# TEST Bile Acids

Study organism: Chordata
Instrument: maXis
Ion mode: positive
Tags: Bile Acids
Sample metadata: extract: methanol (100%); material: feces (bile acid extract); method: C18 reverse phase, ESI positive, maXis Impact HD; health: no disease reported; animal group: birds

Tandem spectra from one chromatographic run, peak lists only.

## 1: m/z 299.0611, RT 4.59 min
medium: 284.032	282.048	269.989	265.018	247.012	185.100	169.092	159.116	127.034. strong: 281.049	266.999	215.963. very strong: 299.062	283.031.

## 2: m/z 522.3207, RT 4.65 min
medium: 505.279	488.261	398.272	379.260	361.249	213.163	201.162	199.146	159.119. strong: 504.273	487.269	397.271. very strong: 486.264	148.004.

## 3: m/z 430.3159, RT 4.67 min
medium: 353.237	237.115	192.183	149.130	144.105	141.125	136.122	135.115	107.086	95.083. strong: 209.189	191.180	121.102. very strong: 430.315.

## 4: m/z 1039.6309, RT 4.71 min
weak: 541.338	502.305	475.347	380.302	253.193	250.110. medium: 540.331	524.323	523.326	506.318	379.297. strong: 505.317. very strong: 522.324	504.312.

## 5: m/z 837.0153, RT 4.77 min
weak: 542.333	525.326	507.319	380.299. medium: 558.346	541.339	540.334	524.327	506.313	379.300. strong: 523.327	505.317. very strong: 522.324	504.313.

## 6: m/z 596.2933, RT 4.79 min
weak: 580.286	579.280	577.261	576.264	561.275	558.228	544.300	540.257	526.298. medium: 594.274	578.280	560.272	256.014. very strong: 596.292.

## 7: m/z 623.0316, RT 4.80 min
weak: 289.943. medium: 541.008	475.993	457.983	455.986	415.973	413.976	393.970	351.960	331.953. strong: 558.016	477.989. very strong: 623.032	540.006.

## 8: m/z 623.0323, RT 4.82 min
medium: 541.008	475.993	457.983	455.987	415.972	413.976	351.959	331.953	289.942. strong: 558.016	477.989	393.970. very strong: 623.032	540.005.

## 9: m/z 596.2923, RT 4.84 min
weak: 594.334	594.285	579.287	561.267	560.274	540.265	522.262	274.023	258.012	219.993	199.987. medium: 578.278	256.017. very strong: 596.292.

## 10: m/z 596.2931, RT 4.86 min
weak: 594.288	562.279	561.267	560.275	540.319	375.210	373.193	279.027	274.023	148.004. medium: 579.287	578.278	256.017. very strong: 596.293.

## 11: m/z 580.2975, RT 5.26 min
weak: 564.295	560.277	546.282	545.278	243.213	201.166	184.075	175.145	133.100. medium: 578.281	563.285	562.285	544.280. very strong: 580.297.

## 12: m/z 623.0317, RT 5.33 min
weak: 457.984. medium: 541.008	455.987	415.973	413.977	351.960	331.954	289.943. strong: 558.016	477.989	475.994	393.970. very strong: 623.031	540.006.

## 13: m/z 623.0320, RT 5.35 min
medium: 541.007	457.982	455.987	415.973	413.977	393.971	351.961	331.953	289.943. strong: 558.016	477.990	475.993. very strong: 623.031	540.006.

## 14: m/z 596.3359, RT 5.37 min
medium: 437.188	288.062	274.102	249.051	199.069	195.040	184.073	178.034	149.129	149.038	121.101	107.085. strong: 130.051. very strong: 177.034.

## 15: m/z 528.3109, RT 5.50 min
medium: 446.226	406.198	378.170	366.173	350.228	235.169	223.216	223.085	203.178	184.069	142.938	126.021. strong: 528.308. very strong: 148.003.

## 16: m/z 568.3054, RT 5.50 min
weak: 561.292	544.270	525.253	507.242	363.327	315.040	231.208	187.091	180.143	147.081	111.116. medium: 543.260	184.074. very strong: 568.307.

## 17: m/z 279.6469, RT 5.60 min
medium: 246.991	216.979	198.970	192.956	190.964	185.078	167.026	149.012	139.033	133.100. strong: 181.024	125.000. very strong: 240.100	184.071.

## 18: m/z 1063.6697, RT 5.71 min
weak: 566.318	546.346	543.324	526.331	502.327. medium: 1063.672	542.320	522.344. strong: 545.342	521.341	184.073	104.107. very strong: 544.338	520.339.

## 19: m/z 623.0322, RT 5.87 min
weak: 478.992. medium: 541.010	475.993	455.989	415.973	413.976	393.971	351.958	331.953	289.943. strong: 558.018	477.989. very strong: 623.033	540.006.

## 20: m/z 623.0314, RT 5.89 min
weak: 457.982	289.944. medium: 541.006	475.995	455.988	415.972	413.978	393.970	351.961	331.955. strong: 558.019	477.989. very strong: 623.033	540.006.

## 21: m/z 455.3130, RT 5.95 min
weak: 453.308	335.139	288.125	208.045	171.119	125.023	117.066. medium: 314.273	313.274	311.107	184.072. very strong: 455.312.

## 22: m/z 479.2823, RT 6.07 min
weak: 383.322	163.149	149.136	123.116	105.069. medium: 246.227	245.226	189.163	184.073	161.133	161.094	147.117. strong: 382.317. very strong: 381.314.

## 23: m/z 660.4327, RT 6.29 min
weak: 383.288	228.133	211.204. medium: 450.342	382.270	279.164	269.230	240.236	200.140	172.070	166.088	155.118. strong: 268.227. very strong: 184.072.

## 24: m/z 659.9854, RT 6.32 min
medium: 622.029	601.339	597.203	521.380	492.346	477.344	268.227	257.116	222.119	201.132	199.005	185.075	104.105. very strong: 184.074.

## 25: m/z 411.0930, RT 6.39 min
weak: 302.053	223.063	151.118	147.119. medium: 301.064	300.063	228.039	227.038	225.042	224.068	184.073	169.055	167.052. very strong: 411.093.

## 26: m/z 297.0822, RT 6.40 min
weak: 235.162. medium: 285.024	281.049	268.993	268.001	265.025	229.001	227.019	226.043	136.984. strong: 284.030	266.997	225.045. very strong: 283.028.

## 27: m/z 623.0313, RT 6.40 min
medium: 541.009	455.985	415.973	413.976	351.960	331.954	289.943	184.073. strong: 558.017	477.989	475.994	393.970. very strong: 623.032	540.006.

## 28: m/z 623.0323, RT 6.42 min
medium: 541.007	415.972	413.977	351.960	331.953	287.948	184.073. strong: 558.016	477.989	475.994	455.986	393.971. very strong: 623.032	540.005.

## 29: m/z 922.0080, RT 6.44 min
weak: 904.558	789.990	677.975	420.142	321.948	104.107. medium: 184.075. very strong: 922.009.

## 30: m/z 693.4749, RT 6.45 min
weak: 691.395	540.022	499.381	478.334	207.138	191.994	185.075	174.981	125.000	124.080	114.071	107.047. very strong: 693.475	184.073.

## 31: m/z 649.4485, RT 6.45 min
weak: 478.335	463.301	435.487	341.281	302.143	245.099	230.091	198.119	191.185	140.990	133.087. medium: 184.073. very strong: 649.450.

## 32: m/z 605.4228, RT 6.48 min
weak: 508.251	487.279	437.238	368.335	219.034	201.027	200.021	159.118	121.101. medium: 218.033	199.019	184.073. strong: 217.032. very strong: 605.422.

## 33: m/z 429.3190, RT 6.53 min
weak: 427.272	370.309	369.301	325.330	324.323	303.048	265.278	206.058	186.082	144.104. medium: 312.301	184.073. strong: 311.297. very strong: 429.319.

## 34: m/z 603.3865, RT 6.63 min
weak: 487.270	201.025	182.014	181.131	175.143	162.998. medium: 603.389	445.370	369.350	217.035	200.022	184.075	181.011. very strong: 199.021.

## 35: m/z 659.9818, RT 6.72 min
weak: 479.343	459.285	387.199	376.185	298.234	223.065	221.135	209.004	189.094	178.119	133.088	104.111. medium: 177.115. very strong: 184.074.

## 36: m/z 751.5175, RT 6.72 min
weak: 661.279	622.026	573.361	529.359	446.354	390.080	339.198	337.162	185.072. strong: 184.073. very strong: 751.516.

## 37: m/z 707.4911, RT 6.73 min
weak: 704.451	471.058	399.199	285.124	249.113	229.991	226.110	224.114	186.054	185.078	125.001	95.088. strong: 184.073. very strong: 707.492.

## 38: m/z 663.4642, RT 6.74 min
weak: 478.325	435.239	347.132	188.055	186.072	185.077	179.117	177.111	133.083	123.115. strong: 184.073. very strong: 663.464.

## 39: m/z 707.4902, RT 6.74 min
weak: 705.470	563.402	478.323	251.026	202.964	188.100	186.080	185.073	177.113	165.092	133.087	99.117. strong: 184.074. very strong: 707.491.

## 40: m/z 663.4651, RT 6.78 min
weak: 408.128	230.152	225.079	126.002. medium: 185.074. very strong: 663.462	184.073.

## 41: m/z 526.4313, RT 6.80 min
medium: 341.304	335.170	319.116	283.170	263.042	239.147	155.012	134.086	104.109. strong: 375.167	177.111. very strong: 327.200	184.074	133.086.

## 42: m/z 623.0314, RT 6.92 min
medium: 541.007	457.985	415.971	413.976	351.960	331.952	289.943. strong: 558.017	477.989	475.993	455.986	393.969. very strong: 623.032	540.006.

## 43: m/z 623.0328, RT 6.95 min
medium: 541.008	457.982	415.972	413.976	351.959	331.953	289.944. strong: 558.017	477.989	475.991	455.987	393.969. very strong: 623.032	540.006.

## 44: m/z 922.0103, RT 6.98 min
weak: 789.979	729.933	277.130	221.974	185.081	125.094	119.011. medium: 184.072. very strong: 922.012.

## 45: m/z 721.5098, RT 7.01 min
weak: 622.034	542.497	539.357	177.130	173.135	125.000. medium: 185.081. very strong: 721.506	184.073.

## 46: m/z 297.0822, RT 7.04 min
weak: 282.051	256.269	226.045. medium: 285.028	268.997	268.001	265.021	248.991	247.014. strong: 284.029	281.054	225.043. very strong: 283.030	266.999.

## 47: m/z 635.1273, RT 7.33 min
weak: 355.063	301.063	243.117	188.921. medium: 358.059	357.070	356.074	300.068	299.062	287.023	225.044	223.067	184.072. very strong: 635.131.

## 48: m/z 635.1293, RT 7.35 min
weak: 431.088	225.065. medium: 375.082	358.074	356.067	355.071	301.055	300.057	299.061	287.007	223.061	184.072. strong: 357.067. very strong: 635.130.

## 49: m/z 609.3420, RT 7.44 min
weak: 367.204	331.222	330.177	311.165	307.140	160.014	150.141. medium: 607.326	365.200	329.177	327.165	184.074. strong: 347.189. very strong: 609.339.

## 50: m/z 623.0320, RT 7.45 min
medium: 541.009	457.982	415.971	413.975	351.959	331.953	184.073. strong: 558.016	477.989	475.991	455.987	393.970. very strong: 623.032	540.006.

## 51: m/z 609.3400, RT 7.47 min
weak: 357.143	174.090. medium: 184.070. very strong: 609.341.

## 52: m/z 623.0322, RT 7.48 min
medium: 541.008	455.986	415.971	413.976	351.960	331.953	289.943	184.074. strong: 558.015	477.989	475.994	393.969. very strong: 623.032	540.006.

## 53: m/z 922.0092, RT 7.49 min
weak: 837.015	790.988	789.980	565.970	562.121	363.112	247.932	221.132. medium: 184.073. very strong: 922.008.

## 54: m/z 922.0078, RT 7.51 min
weak: 790.976	789.992	677.976	644.010	481.306	331.172	185.074	100.077. medium: 184.073. very strong: 922.010.

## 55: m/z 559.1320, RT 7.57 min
weak: 358.070	356.071	302.061	300.061	299.063	287.006	226.045	224.064. medium: 357.068	301.060	227.040	225.056	223.064. very strong: 559.131.

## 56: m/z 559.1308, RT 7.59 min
weak: 358.069	356.070	300.062	299.062	287.007	285.010	226.044	224.064. medium: 357.067	301.060	227.041	225.047	223.064. very strong: 559.131.

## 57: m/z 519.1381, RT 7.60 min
medium: 359.031	346.973	301.059	283.029	281.051	239.094	225.044	223.062	184.075	149.043. strong: 344.977	300.063	167.056. very strong: 299.062.

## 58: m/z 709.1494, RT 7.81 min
medium: 357.065	356.071	355.068	301.058	300.059	299.064	225.057	224.063	223.065	185.074	135.118. strong: 707.195. very strong: 709.153	184.074.

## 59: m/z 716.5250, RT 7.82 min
weak: 185.081	147.118	119.083	109.103. medium: 577.522	576.516	574.490	573.489	337.272	317.246	282.278	239.235. strong: 575.503. very strong: 184.073.

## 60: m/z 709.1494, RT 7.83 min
weak: 356.071	303.022	287.020	227.039	223.066. medium: 707.184	431.085	357.072	355.070	301.058	299.062	225.068	184.073. very strong: 709.149.
